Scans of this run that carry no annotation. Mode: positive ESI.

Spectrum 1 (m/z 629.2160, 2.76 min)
571.1741, 1000
629.2165, 772
572.1766, 269
218.1169, 189
553.1597, 178
514.1146, 147
515.1204, 133
496.1052, 131
573.1660, 122
522.1238, 104
540.1229, 97
554.1675, 91
494.1263, 79
407.0979, 77
219.1217, 76
186.0903, 75
570.1902, 68
274.1405, 56

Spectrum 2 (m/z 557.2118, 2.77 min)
557.2125, 1000
274.1435, 747
204.1005, 228
206.1167, 193
275.1452, 108
243.1018, 87
192.1007, 85
191.0919, 79
228.0773, 66
259.1188, 63
555.1992, 60
201.0906, 52
151.0749, 50
160.0761, 50
176.0681, 48
216.1026, 48
189.0816, 44
244.0994, 43

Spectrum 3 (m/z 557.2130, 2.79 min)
557.2119, 1000
274.1428, 749
204.1004, 247
275.1420, 188
206.1188, 164
243.1010, 146
191.0929, 137
555.1877, 118
259.1166, 112
201.0922, 104
176.0722, 83
192.1006, 79
189.0791, 72
232.1366, 68
205.1071, 60
206.0883, 50
228.0786, 48
276.1501, 46

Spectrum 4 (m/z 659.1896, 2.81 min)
601.1468, 1000
659.1879, 943
218.1155, 540
602.1482, 424
570.1069, 268
603.1407, 161
219.1216, 134
186.0891, 109
187.0930, 90
204.0979, 86
187.0732, 85
274.1461, 83
450.0746, 79
572.1168, 78
258.1123, 75
555.0735, 69
406.0956, 68
544.0862, 67

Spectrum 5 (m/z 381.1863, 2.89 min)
183.1485, 1000
156.1384, 288
184.1514, 226
178.1149, 83
189.0903, 83
94.0294, 81
179.1876, 71
163.0708, 65
205.1346, 48
361.1671, 48

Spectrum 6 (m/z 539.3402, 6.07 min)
307.1571, 1000
289.1467, 454
308.1604, 156
325.1673, 122
290.1499, 102
273.1703, 41
309.1588, 35
309.1880, 35
291.1572, 29
326.1746, 23
539.3359, 22
310.1927, 19
330.1732, 17
325.1275, 13
327.1766, 12
275.1687, 11
297.1432, 11
231.0915, 11

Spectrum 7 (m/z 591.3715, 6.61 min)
315.1620, 1000
333.1724, 402
316.1634, 187
334.1740, 177
299.1817, 104
315.1181, 75
316.1241, 61
333.1260, 50
259.2207, 49
205.0410, 44
315.0688, 42
351.1770, 42
317.1896, 41
337.1658, 38

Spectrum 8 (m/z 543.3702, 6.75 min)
309.1722, 1000
327.1839, 425
291.1633, 355
543.3668, 161
328.1846, 138
310.1739, 134
329.2099, 110
540.3400, 89
185.1002, 74
292.1670, 56
193.0491, 55
192.0763, 52
227.1005, 49
331.2437, 49
504.7063, 48
329.1845, 45
541.3286, 44
310.1328, 40

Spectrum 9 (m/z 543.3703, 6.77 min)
309.1727, 1000
327.1825, 523
291.1599, 320
310.1758, 240
328.1871, 122
543.3664, 103
329.2018, 83
311.2045, 80
320.7554, 66
293.1971, 62
250.1630, 59
60.9993, 53
541.3248, 49
328.1492, 46
205.0792, 38
307.1625, 35

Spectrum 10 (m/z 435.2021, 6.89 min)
435.2024, 1000
245.1523, 71

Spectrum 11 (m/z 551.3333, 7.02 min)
551.3325, 1000
353.1717, 154
359.1210, 75
377.1468, 68
157.1062, 66
155.0851, 62
214.1004, 55
296.1712, 52
372.1768, 50
371.1790, 43

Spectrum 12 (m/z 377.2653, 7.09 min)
377.2648, 1000
159.1157, 101
169.1005, 91
119.0858, 84
109.0992, 76
142.0747, 66
157.0997, 62
223.1431, 62
161.0982, 59
145.1024, 56
210.1449, 54
375.2654, 54
121.1022, 50
163.1165, 49
187.1441, 48
147.1181, 47
199.1467, 46
307.2049, 46

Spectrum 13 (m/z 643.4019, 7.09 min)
341.1778, 1000
342.1796, 325
359.1888, 230
343.1847, 90
640.4135, 40
360.1904, 39
325.1988, 38
345.1711, 31
326.1998, 28
339.1593, 27
373.1583, 25
641.4161, 25
343.2128, 22
382.2156, 21
639.3990, 21
640.3295, 19
344.1806, 18
223.0653, 17

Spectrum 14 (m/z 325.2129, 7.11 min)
325.2138, 1000
193.1598, 48

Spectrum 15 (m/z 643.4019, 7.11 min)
341.1777, 1000
342.1808, 268
359.1881, 172
360.1915, 69
640.4023, 65
344.1759, 46
343.1880, 44
345.1644, 42
325.2052, 35
341.0887, 32
197.0457, 31
171.1024, 28
342.1423, 27
109.0263, 27
548.4065, 25
643.4024, 24
165.0049, 23
284.1442, 23

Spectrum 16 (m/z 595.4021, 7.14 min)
335.1886, 1000
317.1787, 780
336.1904, 253
318.1811, 202
301.2026, 80
337.1893, 49
337.2201, 45
302.2046, 43
354.2053, 37
321.1713, 36
317.2795, 35
593.3431, 34
395.1744, 32
353.1974, 28
119.0879, 26
358.2084, 26
135.1216, 26
351.1984, 26

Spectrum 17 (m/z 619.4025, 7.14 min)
341.1786, 1000
359.1848, 252
342.1829, 210
317.1748, 81
335.1884, 77
360.1866, 74
325.1950, 59
367.2233, 59
157.0978, 57
540.0057, 57
151.0102, 54
182.1105, 54
223.1458, 53
301.1979, 53
205.0335, 51
366.1631, 49
455.9799, 49
185.1248, 47

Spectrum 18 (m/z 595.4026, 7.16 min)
335.1893, 1000
317.1781, 625
336.1915, 179
318.1827, 173
301.1998, 76
342.2360, 36
317.0672, 34
358.2110, 32
337.2222, 30
302.2031, 29
317.1124, 26
337.1931, 22
331.1606, 22
109.1011, 21
245.1086, 21
318.1468, 21
319.1933, 21
271.2182, 21

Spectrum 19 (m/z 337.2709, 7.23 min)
337.2701, 1000
335.1934, 110
317.1803, 50
335.2616, 40
321.1830, 38
179.1665, 37
237.0450, 34
113.0448, 32
186.9883, 32
91.0558, 29
215.1368, 23

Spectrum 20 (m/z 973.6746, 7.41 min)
289.1788, 1000
271.1681, 591
121.1008, 322
290.1815, 256
151.0746, 139
243.1730, 139
487.3401, 85
189.0892, 72
122.1027, 71
229.1573, 61
253.1576, 59
272.1732, 56
215.1050, 50
139.1114, 47
152.0777, 45
201.0884, 43
213.1249, 42
123.0813, 40

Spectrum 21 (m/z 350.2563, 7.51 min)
313.2714, 1000
239.2372, 517
331.2802, 442
314.2749, 375
240.2385, 371
258.2533, 204
331.2112, 204
112.0286, 171
223.0495, 158

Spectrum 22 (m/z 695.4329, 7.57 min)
367.1927, 1000
368.1985, 401
385.2042, 128
386.2100, 91
369.1926, 84
210.0653, 78
294.0750, 74
413.2014, 69
195.0658, 67
685.3926, 67
175.1479, 65
274.1441, 63
107.0840, 59
367.1337, 59
367.2990, 52
368.1425, 48
499.2863, 46

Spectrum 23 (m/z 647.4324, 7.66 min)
343.1914, 1000
361.2031, 501
344.1938, 393
362.2052, 190
327.2159, 157
647.4358, 111
121.1022, 91
210.1463, 57
344.3537, 57
345.1920, 57
211.0624, 55
333.2002, 55
343.3814, 49
328.2208, 46
381.2314, 43
171.0806, 38
249.1081, 38

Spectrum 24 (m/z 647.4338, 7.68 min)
343.1928, 1000
361.2045, 561
344.1960, 167
327.2231, 154
345.2010, 112
362.2075, 110
243.2848, 90
361.1593, 86
363.2359, 83
119.0835, 81
343.2792, 77
385.2454, 77

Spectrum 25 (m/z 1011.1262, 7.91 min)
681.4123, 1000
682.4162, 591
681.9131, 162
683.4180, 124
641.4207, 86
660.4340, 77
684.4222, 64
604.3821, 45
682.9152, 43
527.3141, 41
659.4254, 40
277.1884, 39
109.1017, 36
582.3942, 32
603.3813, 30
679.4308, 28
1011.1119, 28
528.3224, 27

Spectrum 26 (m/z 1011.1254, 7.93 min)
681.4139, 1000
682.4160, 540
683.4130, 163
684.4242, 89
681.9133, 79
660.4329, 70
1011.1241, 54
161.0977, 49
145.1053, 46
353.2428, 46
681.2881, 45
351.2656, 42
528.3101, 42
352.2014, 40
603.3876, 36
664.3911, 36
622.4056, 31
527.3305, 29

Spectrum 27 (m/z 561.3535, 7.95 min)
561.3549, 1000
121.1036, 125
199.1078, 109
213.1304, 85
147.0779, 78
253.1628, 78
287.1871, 78
144.0565, 62
207.1247, 62
268.1674, 55
109.0959, 52
223.1101, 52
131.0862, 50
133.0643, 50
145.0991, 50
225.1186, 48
268.1367, 48
363.1927, 48

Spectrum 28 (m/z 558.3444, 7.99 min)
363.1915, 1000
323.1979, 969
341.2110, 966
305.1884, 322
342.2113, 314
183.1166, 304
121.1013, 273
324.2000, 244
195.1158, 236
364.1974, 223
223.1117, 205
169.1019, 197
159.0791, 195
211.1103, 195
215.1041, 195
237.1214, 192
241.1226, 190
208.0847, 171

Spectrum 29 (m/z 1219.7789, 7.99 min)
561.3535, 1000
562.3585, 475
563.3575, 167
681.4079, 151
363.1937, 92
682.4161, 73
561.4301, 55
679.4116, 48
340.2273, 40
366.1744, 40
448.3057, 40
679.3267, 37
680.4062, 31
559.2211, 29
683.4263, 28

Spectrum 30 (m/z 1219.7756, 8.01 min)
561.3533, 1000
562.3557, 410
563.3599, 106
682.4263, 70
363.1930, 69
681.4167, 41
564.3738, 36
684.4189, 31
469.3472, 26
561.2137, 18
621.4425, 18

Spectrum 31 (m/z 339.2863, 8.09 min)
339.2876, 1000
167.0835, 103
324.2045, 86
128.0618, 78
255.1424, 70
171.0738, 62
249.1325, 62
254.1731, 62
295.2090, 62
213.1250, 59
210.0965, 57
323.1965, 57
119.0847, 55
121.1031, 55
131.0247, 55
229.1155, 53
263.1422, 48

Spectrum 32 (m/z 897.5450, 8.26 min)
555.2377, 1000
556.2403, 294
537.2343, 285
538.2295, 128
895.6441, 106
637.4970, 100
557.2406, 83
135.0405, 79
182.1669, 77
549.3817, 77
553.3119, 77
556.1784, 64
363.1876, 53
510.2313, 53
639.5291, 53

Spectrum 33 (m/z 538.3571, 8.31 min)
535.2683, 1000
536.2736, 839
507.2741, 194
447.2181, 190
435.2533, 156
436.2518, 150
508.2761, 121
506.2341, 107
507.2286, 104
448.2210, 99
323.2039, 86
433.2019, 78
419.2179, 74
341.2112, 64
492.2003, 63
461.2312, 58
421.2434, 52
419.1836, 46

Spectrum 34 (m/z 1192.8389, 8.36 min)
607.4113, 1000
608.4144, 540
609.4176, 126
607.2809, 27
603.3635, 19
610.4226, 18
1192.8446, 17
604.3599, 16
617.3795, 16
291.1458, 15
419.2209, 14
605.3878, 12
611.4240, 11
594.3584, 10
609.3344, 10

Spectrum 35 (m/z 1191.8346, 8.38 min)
607.4117, 1000
608.4148, 378
609.4173, 146
1191.8292, 30
604.3610, 25
610.4123, 22
617.3844, 18
607.2750, 17
515.3466, 16
607.2367, 15
267.1223, 15
611.4312, 13
516.3442, 12
605.3862, 12
235.1474, 12
640.3604, 11

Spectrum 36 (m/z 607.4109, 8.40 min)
607.4106, 1000
327.2237, 64
515.3495, 46
605.3688, 36
590.4032, 35
605.4507, 25
121.1020, 21
293.2074, 20
304.1895, 20
321.2001, 20
411.2187, 20
604.3629, 19
95.0525, 19
547.2349, 17
211.1455, 17
217.1238, 17

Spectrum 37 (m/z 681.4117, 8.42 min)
681.4123, 1000
663.2782, 403
577.2805, 218
517.2224, 163
535.2272, 150
561.2173, 146
603.3757, 137
480.2145, 128
552.2386, 124
353.3011, 110
594.2823, 109
604.2623, 109
664.2792, 106
518.2307, 91
594.2462, 86
449.2820, 84
506.1914, 84
635.2874, 81

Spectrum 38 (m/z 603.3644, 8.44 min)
603.3636, 1000
169.0980, 107
159.0763, 106
405.2029, 78
185.1328, 74
225.1294, 73
121.1001, 72
147.0814, 70
348.2040, 69
197.0967, 63
292.1387, 63
407.2072, 62
339.2183, 58
239.1403, 57
207.1117, 56
229.0796, 54
173.0959, 53
157.0628, 52

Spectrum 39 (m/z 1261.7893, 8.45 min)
603.3640, 1000
604.3672, 310
605.3686, 112
603.2845, 58
607.4099, 58
406.2035, 57
681.4111, 53
606.3499, 43
410.1550, 37
682.4083, 32
603.2073, 31
405.1957, 28
678.4600, 25

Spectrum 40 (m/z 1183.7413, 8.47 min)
603.3649, 1000
604.3671, 492
605.3704, 112
405.2056, 52
406.2041, 29
383.2243, 21
602.7002, 21
603.2166, 21
201.0832, 18
581.3837, 18
606.3721, 18
607.3878, 18
609.4070, 17
606.2357, 16
605.4509, 14
604.5469, 13
608.4100, 13
604.0724, 12

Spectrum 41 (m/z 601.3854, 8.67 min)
601.3849, 1000
199.1092, 108
403.2227, 107
107.0880, 100
145.1016, 87
171.1148, 82
227.1059, 76
157.1014, 71
95.0478, 70
133.1014, 66
156.0926, 65
159.1185, 65
117.0681, 64
143.0859, 63
404.2194, 63
121.0991, 60
281.1897, 59
207.1135, 59

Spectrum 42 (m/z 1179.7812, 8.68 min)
601.3845, 1000
602.3875, 399
603.3878, 139
403.2220, 138
404.2262, 37
381.2384, 24
605.4178, 21
405.2284, 20
403.1808, 17
121.1001, 16
227.1437, 14
604.3690, 13
161.1295, 12
190.1356, 12
298.0948, 12
372.3201, 12
241.1278, 11
157.1044, 11

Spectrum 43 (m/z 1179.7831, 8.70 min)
601.3858, 1000
602.3900, 498
403.2260, 102
603.3882, 90
404.2277, 55
602.3227, 39
267.1456, 20
196.0911, 19
281.2984, 19
604.3768, 19
175.1080, 18
295.1647, 17
183.1188, 17
135.1161, 16
605.3670, 16
601.4960, 15
603.2240, 15
603.2783, 15

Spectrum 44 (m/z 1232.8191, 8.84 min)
627.4020, 1000
628.4029, 548
429.2394, 308
629.4050, 128
430.2438, 98
295.1633, 41
121.0990, 39
389.2452, 39
173.1010, 32
253.1205, 28
135.1215, 22
235.1088, 21
631.4012, 20
207.1461, 19
236.1166, 19
630.4182, 19
143.0734, 18
277.1584, 18

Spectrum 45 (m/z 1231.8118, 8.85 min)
627.4002, 1000
628.4032, 431
429.2382, 328
629.4068, 120
430.2417, 60
199.1093, 51
253.1196, 36
627.3176, 35
407.2562, 32
295.1670, 30
432.2483, 29
315.1914, 27
431.2438, 25
535.3426, 24
139.0762, 22
149.0978, 21
149.1343, 21
275.1531, 21

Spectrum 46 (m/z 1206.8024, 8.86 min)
601.3879, 1000
627.4025, 521
602.3873, 481
628.4059, 255
403.2228, 218
430.2427, 205
603.3973, 154
429.2410, 120
389.2571, 78
404.2218, 76
149.0929, 71
121.0694, 67
253.1203, 64
403.1558, 64
289.1987, 62
629.4074, 53
287.1460, 42

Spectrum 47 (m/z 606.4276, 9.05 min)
547.2710, 1000
211.1118, 544
121.1023, 506
199.1143, 506
269.1869, 494
389.2412, 456
147.1140, 430
407.2527, 430
548.2726, 418
273.1596, 405
289.1599, 354
575.2328, 342
519.2265, 316
578.2673, 316

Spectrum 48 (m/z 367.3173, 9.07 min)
367.3173, 1000
229.1399, 80
235.2178, 74
122.1036, 72

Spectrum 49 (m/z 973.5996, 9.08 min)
629.2709, 1000
630.2764, 472
631.2877, 126
627.3977, 89
429.2442, 72
630.2059, 62
630.3926, 52
363.2156, 46
616.3665, 46
627.3548, 46
367.3223, 45
629.4173, 31

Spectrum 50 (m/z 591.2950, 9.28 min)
591.2953, 1000
549.2521, 613
521.2565, 526
550.2507, 328
522.2570, 200
563.3117, 146
551.2576, 142
493.2596, 139
524.2739, 99
434.2032, 97
461.2033, 92
450.2452, 90
589.3895, 90
419.2059, 87
419.1740, 85
503.2308, 85
532.2476, 83
421.2382, 82

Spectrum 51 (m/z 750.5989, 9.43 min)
413.2652, 1000
414.2675, 259
301.1397, 118
415.2701, 50
302.1429, 31
360.3213, 29
189.0129, 28
361.3290, 24
303.1512, 20
413.3689, 19
360.2804, 18
171.0025, 17
207.0774, 16
748.7108, 16
170.9815, 14
438.6895, 14
431.2719, 14
411.3076, 13

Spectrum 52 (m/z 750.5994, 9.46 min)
413.2651, 1000
414.2665, 319
301.1407, 118
361.3239, 60
431.2710, 59
415.2659, 49
133.1012, 42
609.6113, 41
189.0125, 40
374.1627, 38
438.2094, 38
415.2266, 28
432.2685, 27
171.0022, 26
748.5165, 26

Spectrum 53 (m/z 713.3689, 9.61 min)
713.3700, 1000
535.2700, 374
536.2764, 234
461.2324, 78
516.3422, 74
568.7333, 72
147.1215, 66
711.4938, 62
685.3640, 57
508.2639, 55

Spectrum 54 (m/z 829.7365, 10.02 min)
406.3647, 1000
407.3691, 454
424.3743, 176
378.3726, 122
315.1602, 118
308.2631, 90
408.3810, 81
109.0934, 66
197.1295, 63
205.2015, 63
364.3130, 63
322.2661, 61
224.1590, 56
126.0566, 54
350.3053, 47

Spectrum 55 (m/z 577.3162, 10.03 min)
577.3152, 1000
535.2687, 984
536.2715, 358
507.2758, 170
447.2185, 140
435.2505, 116
508.2782, 100
461.2309, 65
506.2328, 53
537.2759, 46
436.2580, 45
534.2573, 41
549.3293, 38
463.2973, 37
284.2553, 36
517.2594, 35
462.2472, 33
433.2474, 32

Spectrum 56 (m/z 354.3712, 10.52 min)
354.3721, 1000
102.0930, 96
270.2789, 72
88.0729, 69
109.0949, 65
177.1580, 56
158.1552, 50

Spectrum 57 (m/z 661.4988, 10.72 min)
147.0435, 1000
643.4944, 178
149.0496, 121
644.5023, 88
148.0447, 58

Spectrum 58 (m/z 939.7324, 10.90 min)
939.7306, 1000
574.3406, 875
557.3337, 691
575.3411, 592
601.3345, 527
643.3572, 522
539.3203, 513
576.3403, 428
645.3610, 371
644.3522, 368
661.3719, 309
530.3378, 286
573.3328, 277
529.3365, 252
615.3521, 241
540.3218, 238
663.3656, 226
558.3307, 196

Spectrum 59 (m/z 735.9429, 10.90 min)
262.2034, 1000
149.1257, 978
280.2143, 867
308.2195, 867
151.1267, 822
276.1936, 822
173.1714, 800
319.3172, 800
105.0915, 667
165.1396, 578
366.2209, 556
662.6887, 556

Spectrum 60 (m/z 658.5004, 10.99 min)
225.0748, 1000
658.5019, 552
179.0693, 238
467.3333, 236
489.3197, 209
546.3765, 203
207.0650, 198
601.4477, 192
161.0611, 187
208.0643, 185
243.0819, 185
544.3556, 165
656.4984, 151
151.0727, 134
434.2489, 131
264.2466, 118
547.3729, 118
189.0524, 116

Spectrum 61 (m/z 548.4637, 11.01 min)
270.2424, 1000
548.4614, 621
326.3056, 387
271.2458, 239
327.3036, 112
226.2137, 100
169.1544, 64
290.2820, 59
101.0697, 57
236.0495, 57
271.2021, 57
141.0677, 56
298.2660, 43
242.2155, 38

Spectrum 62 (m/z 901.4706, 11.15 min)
623.1737, 1000
624.1789, 759
901.4710, 501
641.1827, 335
625.1768, 282
642.1831, 151
643.1785, 93
551.1282, 70
535.1866, 68
475.2931, 66
567.1453, 60
536.1863, 58
607.2566, 57
623.3069, 56
624.1219, 56
549.1353, 54
627.2341, 54
621.2900, 53

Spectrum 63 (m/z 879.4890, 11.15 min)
601.1896, 1000
539.1914, 819
602.1918, 520
557.1992, 490
540.1916, 389
558.2025, 369
603.1919, 248
559.2005, 121
541.1943, 113
602.0739, 83
527.1531, 71
560.2050, 68
836.5060, 60
600.1777, 59
592.2679, 53
529.1462, 50
558.2855, 48
206.1096, 47

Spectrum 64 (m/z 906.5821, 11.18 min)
627.2805, 1000
567.2599, 611
906.5801, 521
628.2843, 348
626.2698, 334
568.2622, 283
903.4731, 123
629.2850, 119
627.2062, 113
624.1730, 101
569.2614, 70
599.2828, 70
904.6017, 62
643.1804, 59
595.2466, 57
625.1775, 57
628.2001, 49
904.4702, 45

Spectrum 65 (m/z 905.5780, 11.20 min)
627.2797, 1000
905.5767, 874
567.2583, 469
628.2828, 415
626.2699, 405
568.2609, 188
629.2856, 143
595.2526, 64
903.4844, 50
623.1805, 44
569.2597, 35
625.2701, 32
903.5978, 31
566.2540, 29
902.4733, 29
609.2699, 27
627.4979, 25
626.1848, 23

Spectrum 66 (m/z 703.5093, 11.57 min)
703.5109, 1000
591.3865, 387
592.3865, 186
464.1664, 79
461.2387, 72
700.7197, 72
647.4474, 70
163.0747, 68
479.2586, 66
349.1284, 59
286.1484, 57
700.5771, 55

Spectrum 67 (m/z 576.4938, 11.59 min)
270.2409, 1000
576.4915, 821
354.3351, 204
271.2396, 185
226.2059, 156
574.5136, 132
326.2981, 89
110.1061, 88
278.2834, 76
355.3381, 70
272.2487, 56

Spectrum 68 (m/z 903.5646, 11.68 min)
903.5634, 1000
625.2657, 642
538.2556, 593
565.2438, 417
537.2516, 392
566.2497, 252
626.2703, 244
607.2544, 225
503.2446, 180
521.2552, 180
539.2594, 177
581.2769, 169
606.2499, 128
885.5618, 115
608.2567, 98
627.2657, 96
582.2762, 89
624.2579, 78

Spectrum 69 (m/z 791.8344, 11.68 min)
396.4191, 1000
397.4238, 454
789.5477, 118
677.4135, 47
788.5189, 46

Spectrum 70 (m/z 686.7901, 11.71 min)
686.7907, 1000
684.4732, 782
681.0892, 724
533.3279, 681
109.1014, 608
203.1361, 608
684.3048, 608
684.7974, 580
145.0852, 551
328.2211, 551
296.1865, 507
685.1377, 420
685.2607, 420
203.1093, 406
157.1242, 391
204.1322, 377
510.8372, 377
684.6260, 377

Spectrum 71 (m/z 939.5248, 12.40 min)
535.2330, 1000
939.5246, 862
536.2366, 457
813.5302, 432
529.2179, 390
814.5314, 274
585.2134, 247
491.2422, 223
659.2160, 214
617.2393, 201
602.2109, 196
537.2377, 191
557.2120, 185
492.2556, 180
573.2086, 169
660.2089, 167
514.2247, 158
574.2148, 143

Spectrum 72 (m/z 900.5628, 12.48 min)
607.2542, 1000
547.2314, 319
608.2591, 298
625.2646, 285
589.2446, 230
575.2264, 191
624.2581, 138
626.2669, 104
590.2449, 98
548.2375, 94
579.2570, 67
606.2497, 63
885.5456, 62
563.2488, 51
531.2344, 50
502.2339, 48
622.2639, 47
565.2398, 46

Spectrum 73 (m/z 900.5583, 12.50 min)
607.2539, 1000
625.2637, 302
547.2307, 226
589.2436, 218
608.2562, 179
575.2282, 132
626.2670, 103
624.2560, 94
548.2369, 75
557.2178, 65
606.2391, 63
885.5464, 58
590.2457, 46
565.2445, 39
622.2602, 38
591.2485, 35
502.2304, 33
552.2402, 31

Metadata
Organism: Alcyonacea (coral)
Instrument: maXis 4G
Preparation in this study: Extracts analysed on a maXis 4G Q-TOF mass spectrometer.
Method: maXis 4G, LC-MS/MS
Material: coral extract
Project: SIO coral
Tags: coral
